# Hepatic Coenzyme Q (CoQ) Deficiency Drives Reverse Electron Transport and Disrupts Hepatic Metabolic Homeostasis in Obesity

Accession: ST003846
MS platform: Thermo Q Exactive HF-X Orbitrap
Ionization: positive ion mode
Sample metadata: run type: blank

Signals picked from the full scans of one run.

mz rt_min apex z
316.986 1.37 4.2e4 -
199.039 1.39 2.9e5 1
356.978 1.39 7.8e4 -
140.032 1.39 6.7e4 -
194.118 1.41 1.4e5 -
181.974 1.41 5.8e4 -
104.960 1.41 5.7e4 -
126.022 1.41 4.6e4 -
263.985 1.43 1.4e5 1
278.956 1.43 5.0e4 -
198.989 1.45 4.8e5 -
460.964 1.45 5.4e4 -
444.932 1.45 5.0e4 -
288.916 1.47 9.1e4 -
502.974 1.47 7.4e4 -
139.972 1.47 6.7e4 -
182.026 1.47 6.5e4 -
402.922 1.47 5.2e4 -
223.009 1.47 4.7e4 -
421.974 1.47 4.3e4 -
138.993 1.47 4.2e4 -
144.982 1.49 1.4e7 1
103.956 1.49 2.8e6 -
262.982 1.49 1.9e6 -
105.954 1.49 1.3e6 1
179.036 1.49 1.0e6 -
162.009 1.49 4.3e5 -
220.971 1.49 3.4e5 -
131.962 1.49 3.3e5 -
302.974 1.49 2.4e5 1
164.007 1.49 1.9e5 -
181.982 1.49 1.4e5 -
320.919 1.49 9.7e4 -
286.918 1.49 8.4e4 -
139.988 1.49 7.2e4 -
247.004 1.49 5.5e4 -
120.983 1.49 5.2e4 -
147.978 1.49 4.9e4 -
266.975 1.49 4.5e4 -
281.952 1.49 4.2e4 -
